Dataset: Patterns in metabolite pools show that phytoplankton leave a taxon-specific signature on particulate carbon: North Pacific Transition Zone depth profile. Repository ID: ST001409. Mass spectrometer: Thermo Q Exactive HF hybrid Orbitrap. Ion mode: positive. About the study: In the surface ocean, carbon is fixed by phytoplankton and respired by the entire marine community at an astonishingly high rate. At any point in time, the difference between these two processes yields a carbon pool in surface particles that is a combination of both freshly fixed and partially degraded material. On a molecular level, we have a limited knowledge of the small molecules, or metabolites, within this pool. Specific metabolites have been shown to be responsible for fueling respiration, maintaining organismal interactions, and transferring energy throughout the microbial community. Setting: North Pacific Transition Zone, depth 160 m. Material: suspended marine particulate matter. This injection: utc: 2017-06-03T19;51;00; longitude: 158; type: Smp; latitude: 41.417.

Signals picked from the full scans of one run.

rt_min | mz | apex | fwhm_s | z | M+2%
14.73 | 74.033 | 7.8e4 | 28 | - | -
14.73 | 820.793 | 7.2e4 | 38 | - | -
14.73 | 834.873 | 6.2e4 | 26 | - | -
14.73 | 597.959 | 6.1e4 | 21 | - | -
14.73 | 674.856 | 6.0e4 | 14 | - | -
14.73 | 630.883 | 5.7e4 | 28 | - | -
14.73 | 356.279 | 4.9e4 | 8 | - | -
14.75 | 483.899 | 1.0e5 | 32 | - | -
14.76 | 115.059 | 2.0e5 | 18 | - | -
14.76 | 279.961 | 1.5e5 | 46 | - | -
14.76 | 335.964 | 7.3e4 | 24 | - | -
14.76 | 388.928 | 6.4e4 | 4 | - | -
14.76 | 75.100 | 5.1e4 | 8 | - | -
14.78 | 207.124 | 7.6e4 | 24 | - | -
14.78 | 462.979 | 7.6e4 | 15 | - | -
14.78 | 672.858 | 6.9e4 | 47 | - | -
14.79 | 295.987 | 1.5e5 | 30 | - | -
14.79 | 95.047 | 1.2e5 | 60 | - | -
14.79 | 258.039 | 4.7e4 | 12 | - | -
14.79 | 509.952 | 4.6e4 | 9 | - | -
14.79 | 163.075 | 4.2e4 | 7 | - | -
14.79 | 126.077 | 3.5e4 | 6 | - | -
14.81 | 826.884 | 8.9e4 | 20 | - | -
14.81 | 489.893 | 4.8e4 | 11 | - | -
14.81 | 351.966 | 4.1e4 | 8 | - | -
14.82 | 122.547 | 2.3e5 | 63 | - | -
14.82 | 464.926 | 8.5e4 | 39 | - | -
14.84 | 179.981 | 8.3e4 | 12 | - | -
14.84 | 367.971 | 8.2e4 | 29 | - | -
14.84 | 149.060 | 7.5e4 | 7 | - | -
14.84 | 163.133 | 6.2e4 | 44 | - | -
14.84 | 251.985 | 5.7e4 | 42 | - | -
14.84 | 353.055 | 5.3e4 | 29 | - | -
14.84 | 472.879 | 4.8e4 | 8 | - | -
14.84 | 589.856 | 4.4e4 | 5 | - | -
14.84 | 84.045 | 4.3e4 | 10 | - | -
14.84 | 270.975 | 4.3e4 | 16 | - | -
14.84 | 266.223 | 3.7e4 | 5 | - | -
14.84 | 124.076 | 3.6e4 | 4 | - | -
14.85 | 586.863 | 1.1e5 | 34 | - | -
14.85 | 581.864 | 1.0e5 | 42 | - | -
14.85 | 101.108 | 5.5e4 | 7 | - | -
14.85 | 158.154 | 5.4e4 | 12 | - | -
14.85 | 322.848 | 5.1e4 | 4 | - | -
14.87 | 799.823 | 5.1e4 | 28 | - | -
14.88 | 424.894 | 1.5e5 | 45 | - | -
14.88 | 262.034 | 1.1e5 | 40 | - | -
14.88 | 583.862 | 6.7e4 | 43 | - | -
14.88 | 603.890 | 6.0e4 | 20 | - | -
14.88 | 232.999 | 5.8e4 | 16 | - | -
14.88 | 149.082 | 5.6e4 | 114 | - | -
14.88 | 719.879 | 5.4e4 | 21 | - | -
14.88 | 380.987 | 4.9e4 | 27 | - | -
14.90 | 247.019 | 9.9e4 | 24 | - | -
14.90 | 570.833 | 9.1e4 | 38 | - | -
14.90 | 261.997 | 8.3e4 | 46 | - | -
14.90 | 139.086 | 8.2e4 | 41 | - | -
14.90 | 629.886 | 7.0e4 | 29 | - | -
14.90 | 227.540 | 6.8e4 | 25 | - | -
14.90 | 397.913 | 6.4e4 | 26 | - | -
14.90 | 219.899 | 5.2e4 | 9 | - | -
14.90 | 479.902 | 4.3e4 | 12 | - | -
14.91 | 437.928 | 1.1e5 | 47 | - | -
14.91 | 95.049 | 5.1e4 | 13 | - | -
14.91 | 462.979 | 4.3e4 | 8 | - | -
14.91 | 216.085 | 4.2e4 | 22 | - | -
14.91 | 186.160 | 3.9e4 | 8 | - | -
14.92 | 409.931 | 5.1e4 | 12 | - | -
14.94 | 94.544 | 1.5e5 | 37 | - | -
14.94 | 236.985 | 7.1e4 | 54 | - | -
14.94 | 383.950 | 5.6e4 | 25 | - | -
14.94 | 228.069 | 5.1e4 | 18 | - | -
14.95 | 137.983 | 1.4e5 | 46 | - | -
14.95 | 387.932 | 1.4e5 | 34 | - | -
14.95 | 470.882 | 1.3e5 | 40 | - | -
14.95 | 631.832 | 5.3e4 | 38 | - | -
14.95 | 674.856 | 5.1e4 | 4 | - | -
14.97 | 247.025 | 2.3e5 | 47 | - | -
14.97 | 145.979 | 1.1e5 | 555 | - | -
14.97 | 302.014 | 7.7e4 | 56 | - | -
14.97 | 347.983 | 6.1e4 | 29 | - | -
14.97 | 241.003 | 5.5e4 | 49 | - | -
14.97 | 648.858 | 5.3e4 | 13 | - | -
14.97 | 167.061 | 5.3e4 | 7 | - | -
14.97 | 509.952 | 5.1e4 | 7 | - | -
14.97 | 179.010 | 4.8e4 | 10 | - | -
14.97 | 125.090 | 4.7e4 | 11 | - | -
14.97 | 192.888 | 4.1e4 | 4 | - | -
14.98 | 381.971 | 1.8e5 | 49 | - | -
14.98 | 251.991 | 1.6e5 | 55 | - | -
14.98 | 74.531 | 6.2e4 | 42 | - | -
14.98 | 213.094 | 6.2e4 | 15 | - | -
14.98 | 75.100 | 5.8e4 | 9 | - | -
14.98 | 819.845 | 3.9e4 | 10 | - | -
15.00 | 322.934 | 1.3e5 | 54 | - | -
15.00 | 657.829 | 1.0e5 | 13 | - | -
15.00 | 230.140 | 5.5e4 | 76 | - | -
15.00 | 172.133 | 5.4e4 | 20 | - | -
15.00 | 420.964 | 4.6e4 | 12 | - | -
15.00 | 278.139 | 4.5e4 | 13 | - | -
